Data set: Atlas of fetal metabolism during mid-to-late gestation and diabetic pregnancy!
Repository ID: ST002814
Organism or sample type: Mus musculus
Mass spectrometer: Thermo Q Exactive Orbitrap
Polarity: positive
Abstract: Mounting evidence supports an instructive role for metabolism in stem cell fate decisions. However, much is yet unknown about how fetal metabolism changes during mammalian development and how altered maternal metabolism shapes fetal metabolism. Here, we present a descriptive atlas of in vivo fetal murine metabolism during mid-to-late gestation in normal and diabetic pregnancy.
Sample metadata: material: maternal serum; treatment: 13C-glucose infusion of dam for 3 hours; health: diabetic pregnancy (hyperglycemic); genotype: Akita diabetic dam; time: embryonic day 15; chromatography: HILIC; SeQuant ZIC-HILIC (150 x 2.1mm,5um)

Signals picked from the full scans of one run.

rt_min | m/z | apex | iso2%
22.21 | 199.979 | 1.7e4 | -
22.21 | 308.998 | 7.5e3 | -
22.21 | 447.924 | 5.7e3 | -
22.21 | 322.909 | 4.9e3 | -
22.27 | 233.967 | 3.5e4 | -
22.27 | 271.089 | 6.5e3 | -
22.27 | 445.053 | 5.8e3 | -
22.27 | 124.039 | 4.7e3 | -
22.27 | 189.122 | 4.2e3 | -
22.27 | 95.061 | 3.8e3 | -
22.27 | 110.060 | 3.8e3 | -
22.32 | 173.016 | 4.8e4 | -
22.32 | 195.977 | 2.6e4 | -
22.32 | 198.096 | 1.4e4 | -
22.32 | 352.970 | 1.1e4 | -
22.32 | 162.045 | 1.0e4 | -
22.32 | 471.881 | 8.1e3 | -
22.32 | 96.024 | 5.0e3 | -
22.38 | 346.980 | 6.3e4 | -
22.38 | 269.003 | 3.3e4 | -
22.38 | 121.019 | 2.7e4 | -
22.38 | 373.943 | 2.5e4 | -
22.38 | 282.924 | 1.3e4 | -
22.38 | 174.013 | 1.2e4 | -
22.38 | 155.990 | 1.1e4 | -
22.38 | 260.942 | 9.0e3 | -
22.38 | 462.880 | 7.1e3 | -
22.38 | 353.934 | 5.9e3 | -
22.38 | 511.900 | 5.6e3 | -
22.38 | 279.092 | 4.1e3 | -
22.38 | 185.092 | 4.0e3 | -
22.44 | 215.157 | 4.4e3 | -
22.44 | 88.058 | 4.3e3 | -
22.50 | 191.027 | 8.2e3 | -
22.50 | 462.144 | 6.9e3 | -
22.50 | 212.073 | 6.0e3 | -
22.50 | 159.101 | 6.0e3 | -
22.55 | 220.177 | 6.1e3 | -
22.55 | 148.060 | 6.1e3 | -
22.55 | 295.966 | 4.8e3 | -
22.61 | 116.107 | 5.0e3 | -
22.67 | 135.066 | 1.8e4 | -
22.67 | 126.055 | 6.5e3 | -
22.67 | 178.992 | 5.8e3 | -
22.67 | 145.049 | 5.8e3 | -
22.67 | 224.075 | 5.3e3 | -
22.72 | 296.050 | 1.7e4 | -
22.72 | 215.076 | 8.8e3 | -
22.72 | 182.028 | 7.5e3 | -
22.72 | 217.081 | 7.4e3 | -
22.72 | 129.066 | 5.8e3 | -
22.72 | 146.925 | 5.5e3 | -
22.78 | 256.058 | 5.8e4 | -
22.78 | 212.033 | 2.4e4 | -
22.78 | 166.974 | 1.8e4 | -
22.78 | 340.040 | 1.3e4 | -
22.78 | 106.972 | 9.8e3 | -
22.78 | 218.935 | 8.6e3 | -
22.83 | 452.879 | 2.8e4 | -
22.83 | 212.064 | 1.9e4 | -
22.83 | 299.257 | 1.3e4 | -
22.83 | 278.902 | 8.8e3 | -
22.89 | 432.236 | 1.8e5 | -
22.89 | 290.268 | 1.8e5 | -
22.89 | 400.243 | 1.6e5 | -
22.89 | 304.247 | 5.2e4 | -
22.89 | 288.252 | 3.9e4 | -
22.89 | 406.221 | 2.9e4 | -
22.89 | 313.982 | 2.7e4 | -
22.89 | 318.937 | 2.6e4 | -
22.89 | 423.247 | 2.5e4 | -
22.89 | 339.263 | 2.3e4 | -
22.89 | 258.205 | 2.3e4 | -
22.89 | 394.351 | 2.2e4 | -
22.89 | 262.237 | 2.2e4 | -
22.89 | 370.232 | 2.1e4 | -
22.89 | 293.221 | 2.1e4 | -
22.89 | 316.283 | 1.8e4 | -
22.89 | 545.996 | 1.7e4 | -
22.89 | 438.377 | 1.7e4 | -
22.89 | 294.205 | 1.6e4 | -
22.89 | 162.112 | 1.6e4 | -
22.89 | 353.206 | 1.3e4 | -
22.89 | 255.231 | 1.3e4 | -
22.89 | 482.403 | 1.2e4 | -
22.89 | 428.274 | 1.1e4 | -
22.95 | 228.195 | 2.9e5 | -
22.95 | 279.158 | 2.7e5 | -
22.95 | 278.210 | 1.4e5 | -
22.95 | 415.210 | 8.7e4 | -
22.95 | 296.257 | 8.7e4 | -
22.95 | 117.070 | 7.9e4 | -
22.95 | 295.237 | 7.3e4 | -
22.95 | 383.216 | 7.0e4 | -
22.95 | 330.168 | 6.6e4 | -
22.95 | 205.085 | 5.6e4 | -
22.95 | 272.257 | 5.0e4 | -
22.95 | 258.242 | 4.3e4 | -
22.95 | 212.062 | 4.2e4 | -
22.95 | 332.278 | 4.1e4 | -
22.95 | 212.014 | 4.0e4 | -
22.95 | 212.176 | 3.8e4 | -
22.95 | 222.148 | 3.6e4 | -
22.95 | 318.299 | 3.6e4 | -
22.95 | 375.936 | 3.1e4 | -
22.95 | 244.226 | 3.1e4 | -
22.95 | 405.198 | 2.9e4 | -
22.95 | 400.886 | 2.9e4 | -
22.95 | 212.164 | 2.9e4 | -
22.95 | 315.252 | 2.8e4 | -
22.95 | 267.206 | 2.8e4 | -
22.95 | 330.216 | 2.6e4 | -
22.95 | 310.236 | 2.4e4 | -
22.95 | 216.195 | 2.4e4 | -
22.95 | 213.094 | 2.4e4 | -
22.95 | 370.980 | 2.3e4 | -
22.95 | 214.179 | 2.2e4 | -
22.95 | 297.159 | 2.1e4 | -
22.95 | 306.299 | 2.0e4 | -
22.95 | 246.195 | 2.0e4 | -
22.95 | 198.185 | 2.0e4 | -
22.95 | 310.200 | 2.0e4 | -
22.95 | 261.159 | 1.9e4 | -
22.95 | 350.325 | 1.8e4 | -
22.95 | 226.179 | 1.8e4 | -
22.95 | 212.081 | 1.8e4 | -
22.95 | 230.211 | 1.7e4 | -
22.95 | 211.169 | 1.7e4 | -
22.95 | 227.200 | 1.6e4 | -
22.95 | 313.189 | 1.6e4 | -
22.95 | 249.184 | 1.5e4 | -
22.95 | 257.221 | 1.5e4 | -
22.95 | 331.001 | 1.5e4 | -
22.95 | 445.163 | 1.4e4 | -
22.95 | 234.184 | 1.4e4 | -
22.95 | 177.127 | 1.4e4 | -
22.95 | 286.273 | 1.3e4 | -
22.95 | 161.096 | 1.3e4 | -
22.95 | 232.190 | 1.3e4 | -
22.95 | 292.283 | 1.3e4 | -
22.95 | 146.117 | 1.3e4 | -
22.95 | 150.026 | 1.2e4 | -
22.95 | 201.184 | 1.2e4 | -
22.95 | 240.195 | 1.2e4 | -
22.95 | 163.075 | 1.2e4 | -
22.95 | 212.052 | 1.1e4 | -
22.95 | 264.195 | 9.4e3 | -
22.95 | 541.041 | 9.1e3 | -
22.95 | 188.164 | 8.8e3 | -
23.00 | 237.195 | 2.4e5 | -
23.00 | 238.179 | 1.1e5 | -
23.00 | 250.179 | 1.0e5 | -
23.00 | 256.262 | 9.9e4 | -
23.00 | 158.153 | 9.2e4 | -
23.00 | 224.200 | 7.3e4 | -
23.00 | 228.231 | 6.4e4 | -
23.00 | 338.340 | 5.7e4 | -
23.00 | 200.200 | 5.0e4 | -
23.00 | 172.169 | 4.9e4 | -
23.00 | 210.185 | 4.8e4 | -
23.00 | 220.169 | 3.8e4 | -
23.00 | 186.185 | 3.4e4 | -
23.00 | 231.115 | 3.1e4 | -
23.00 | 299.304 | 2.7e4 | -
23.00 | 225.195 | 2.6e4 | -
23.00 | 396.911 | 2.5e4 | -
23.00 | 300.288 | 2.5e4 | -
23.00 | 200.164 | 2.4e4 | -
23.00 | 251.175 | 2.4e4 | -
23.00 | 166.086 | 2.2e4 | -
23.00 | 214.216 | 2.1e4 | -
23.00 | 144.138 | 2.0e4 | -
23.00 | 241.085 | 1.9e4 | -
23.00 | 256.226 | 1.8e4 | -
23.00 | 616.174 | 1.8e4 | -
23.00 | 242.247 | 1.6e4 | -
23.00 | 165.102 | 1.6e4 | -
23.00 | 154.122 | 1.5e4 | -
23.00 | 156.138 | 1.5e4 | -
23.00 | 174.148 | 1.5e4 | -
23.00 | 91.054 | 1.5e4 | -
23.00 | 222.184 | 1.5e4 | -
23.00 | 315.148 | 1.4e4 | -
23.00 | 432.884 | 1.4e4 | -
23.00 | 194.153 | 1.4e4 | -
23.00 | 270.278 | 1.3e4 | -
23.00 | 265.190 | 1.3e4 | -
23.00 | 247.179 | 1.2e4 | -
23.00 | 335.156 | 1.1e4 | -
23.00 | 168.138 | 1.0e4 | -
23.00 | 221.016 | 9.9e3 | -
23.00 | 297.289 | 9.6e3 | -
23.00 | 170.153 | 9.3e3 | -
23.00 | 129.091 | 8.0e3 | -
23.06 | 249.195 | 1.8e5 | -
23.06 | 169.133 | 6.7e4 | -
23.06 | 236.073 | 5.3e4 | -
23.06 | 151.086 | 3.5e4 | -
23.06 | 181.133 | 3.1e4 | -
23.06 | 180.101 | 3.0e4 | -
23.06 | 433.355 | 2.2e4 | -
23.06 | 226.122 | 2.0e4 | -
23.06 | 223.180 | 1.9e4 | -
23.06 | 162.091 | 1.7e4 | -
23.06 | 236.200 | 1.6e4 | -
23.06 | 264.206 | 1.3e4 | -
23.06 | 230.117 | 1.2e4 | -
23.06 | 122.096 | 1.2e4 | -
23.06 | 182.117 | 1.1e4 | -
23.06 | 212.074 | 1.0e4 | -
23.06 | 150.091 | 8.7e3 | -
23.06 | 212.116 | 8.1e3 | -
23.11 | 284.196 | 2.8e4 | -
23.11 | 181.169 | 2.2e4 | -
23.11 | 250.987 | 1.1e4 | -
23.11 | 167.154 | 1.0e4 | -
23.11 | 125.107 | 8.4e3 | -
23.11 | 288.206 | 8.1e3 | -
23.17 | 274.273 | 3.9e5 | -
23.17 | 220.132 | 7.8e4 | -
23.17 | 202.122 | 7.5e4 | -
23.17 | 158.096 | 3.2e4 | -
23.17 | 195.185 | 2.5e4 | -
23.17 | 175.118 | 1.5e4 | -
23.17 | 139.123 | 1.4e4 | -
23.17 | 120.023 | 6.5e3 | -
23.17 | 308.090 | 6.2e3 | -
23.22 | 246.242 | 2.3e5 | -
23.22 | 122.060 | 8.8e4 | -
23.22 | 218.211 | 6.5e4 | -
23.22 | 315.078 | 4.4e4 | -
23.22 | 212.129 | 2.8e4 | -
23.22 | 144.080 | 2.0e4 | -
23.22 | 226.158 | 1.9e4 | -
23.22 | 198.091 | 1.4e4 | -
23.22 | 219.148 | 1.0e4 | -
23.22 | 195.112 | 8.7e3 | -
23.28 | 184.169 | 1.8e4 | -
23.28 | 147.076 | 1.7e4 | -
23.28 | 614.569 | 8.2e3 | -
23.28 | 234.090 | 6.8e3 | -
23.28 | 198.127 | 6.7e3 | -
23.28 | 130.065 | 6.4e3 | -
23.34 | 138.066 | 2.0e4 | -
23.34 | 198.054 | 1.0e4 | -
23.34 | 147.055 | 5.6e3 | -
23.34 | 642.600 | 5.5e3 | -
23.40 | 212.058 | 1.8e4 | -
23.40 | 240.047 | 5.7e3 | -
23.40 | 258.278 | 3.8e3 | -
23.52 | 178.986 | 1.2e4 | -
23.52 | 151.032 | 5.3e3 | -
23.52 | 180.981 | 4.8e3 | -
23.52 | 193.169 | 4.1e3 | -
23.52 | 201.148 | 3.6e3 | -
23.57 | 495.932 | 4.7e3 | -
23.57 | 515.985 | 3.6e3 | -
23.57 | 196.012 | 3.4e3 | -
23.63 | 270.314 | 6.6e3 | -
23.63 | 137.096 | 3.3e3 | -
23.69 | 214.252 | 1.7e4 | -
23.69 | 145.985 | 6.6e3 | -
23.69 | 298.345 | 5.3e3 | -
23.69 | 223.168 | 3.6e3 | -
23.69 | 199.132 | 3.3e3 | -
23.81 | 242.283 | 2.1e4 | -
23.81 | 194.997 | 6.7e3 | -
23.87 | 346.019 | 7.9e3 | -
23.87 | 347.015 | 6.3e3 | -
23.93 | 315.078 | 6.8e4 | -
23.93 | 293.096 | 6.5e4 | -
23.93 | 278.247 | 8.2e3 | -
23.93 | 346.008 | 6.7e3 | -
23.93 | 200.967 | 4.8e3 | -
23.93 | 194.153 | 4.2e3 | -
23.93 | 122.096 | 3.6e3 | -
23.93 | 199.096 | 3.5e3 | -
23.93 | 388.340 | 3.5e3 | -
23.99 | 872.766 | 4.5e3 | -
23.99 | 239.236 | 3.7e3 | -
23.99 | 285.179 | 3.5e3 | -
24.05 | 196.117 | 3.8e3 | -
24.11 | 876.796 | 7.2e3 | -
24.11 | 244.262 | 5.5e3 | -
24.11 | 361.210 | 3.4e3 | -
24.16 | 193.001 | 1.6e4 | -
24.16 | 874.781 | 8.4e3 | -
24.16 | 408.367 | 3.6e3 | -
24.23 | 321.912 | 3.6e3 | -
24.23 | 222.148 | 3.2e3 | -
24.29 | 877.801 | 4.7e3 | -
24.29 | 316.283 | 4.1e3 | -
24.29 | 513.943 | 3.9e3 | -
24.29 | 144.080 | 3.2e3 | -
24.35 | 188.164 | 3.6e3 | -
24.41 | 268.153 | 4.0e3 | -
24.47 | 265.165 | 4.0e3 | -
24.53 | 452.392 | 4.1e3 | -
24.59 | 258.205 | 3.9e3 | -
24.59 | 192.138 | 3.8e3 | -
24.59 | 237.184 | 3.8e3 | -
24.59 | 140.070 | 3.6e3 | -
24.64 | 247.225 | 4.1e3 | -
24.64 | 243.194 | 4.1e3 | -
24.64 | 224.200 | 4.1e3 | -
24.64 | 238.198 | 4.0e3 | -
24.64 | 127.075 | 3.8e3 | -
24.64 | 232.190 | 3.7e3 | -
24.64 | 327.169 | 3.5e3 | -
24.64 | 141.127 | 3.4e3 | -
24.71 | 209.059 | 3.9e3 | -
24.71 | 211.096 | 3.4e3 | -
24.71 | 124.039 | 3.3e3 | -
24.76 | 199.132 | 4.2e3 | -
24.76 | 241.215 | 4.1e3 | -
24.76 | 346.030 | 3.9e3 | -
24.76 | 309.179 | 3.8e3 | -
24.76 | 218.211 | 3.4e3 | -
24.83 | 315.078 | 8.3e4 | -
24.83 | 225.183 | 4.5e3 | -
24.88 | 212.116 | 9.3e3 | -
24.88 | 408.366 | 3.7e3 | -
24.94 | 332.330 | 4.1e3 | -
24.94 | 388.340 | 4.0e3 | -
25.01 | 258.278 | 6.0e3 | -
25.06 | 536.163 | 4.5e3 | -
25.06 | 242.174 | 4.1e3 | -
25.06 | 245.210 | 4.0e3 | -
25.06 | 262.942 | 3.9e3 | -
25.12 | 122.096 | 4.4e3 | -
25.12 | 152.070 | 3.9e3 | -
25.18 | 268.153 | 3.8e3 | -
25.24 | 230.117 | 4.1e3 | -
25.30 | 230.247 | 6.6e4 | -
25.30 | 212.178 | 2.7e4 | -
25.30 | 304.298 | 1.4e4 | -
25.30 | 240.135 | 4.0e3 | -
25.30 | 366.209 | 3.9e3 | -
25.30 | 229.126 | 3.8e3 | -
25.36 | 138.091 | 4.5e3 | -
25.36 | 265.165 | 3.9e3 | -
25.36 | 238.199 | 3.8e3 | -
25.42 | 319.165 | 4.0e3 | -
25.42 | 171.208 | 3.8e3 | -
25.42 | 324.143 | 3.7e3 | -
25.48 | 171.120 | 7.3e3 | -
25.53 | 194.154 | 5.1e3 | -
25.53 | 155.081 | 4.1e3 | -
25.53 | 143.070 | 4.1e3 | -
25.59 | 370.184 | 4.7e3 | -
25.59 | 208.162 | 3.8e3 | -
25.65 | 159.149 | 8.0e3 | -
25.65 | 239.236 | 5.1e3 | -
25.65 | 231.158 | 4.3e3 | -
25.65 | 141.102 | 3.9e3 | -
25.65 | 111.080 | 3.9e3 | -
25.65 | 137.096 | 3.9e3 | -
25.71 | 280.153 | 3.8e3 | -
25.77 | 202.216 | 2.6e4 | -
25.77 | 409.242 | 6.6e3 | -
25.77 | 138.054 | 4.1e3 | -
25.77 | 538.010 | 4.1e3 | -
25.77 | 388.340 | 3.6e3 | -
25.82 | 212.063 | 2.6e4 | -
25.82 | 228.268 | 8.1e3 | -
25.88 | 212.127 | 2.8e4 | -
25.88 | 212.178 | 2.6e4 | -
25.88 | 309.325 | 5.5e3 | -
25.88 | 214.252 | 5.0e3 | -
25.94 | 171.171 | 1.3e4 | -
25.94 | 410.182 | 3.7e3 | -
26.00 | 212.137 | 9.1e3 | -
26.00 | 171.055 | 6.6e3 | -
26.00 | 201.148 | 4.5e3 | -
26.00 | 299.257 | 4.4e3 | -
26.00 | 224.091 | 3.9e3 | -
26.06 | 171.087 | 1.1e4 | -
26.06 | 89.071 | 4.8e3 | -
26.06 | 209.059 | 3.8e3 | -
26.06 | 131.106 | 3.7e3 | -
26.06 | 215.138 | 3.3e3 | -
26.12 | 212.015 | 2.0e4 | -
26.12 | 194.128 | 3.5e3 | -
26.12 | 238.199 | 3.3e3 | -
26.18 | 212.175 | 3.5e4 | -
26.18 | 538.009 | 4.2e3 | -
26.18 | 122.096 | 3.9e3 | -
26.18 | 468.387 | 3.8e3 | -
26.24 | 243.194 | 4.0e3 | -
26.29 | 137.024 | 4.1e3 | -
26.29 | 194.997 | 3.9e3 | -
26.36 | 212.060 | 3.1e4 | -
26.36 | 200.236 | 7.9e3 | -
26.36 | 213.195 | 7.3e3 | -
26.36 | 214.216 | 5.7e3 | -
26.36 | 185.091 | 4.5e3 | -
26.42 | 186.221 | 3.6e4 | -
26.42 | 174.185 | 6.3e3 | -
26.48 | 158.190 | 3.2e4 | -
26.48 | 171.173 | 9.2e3 | -
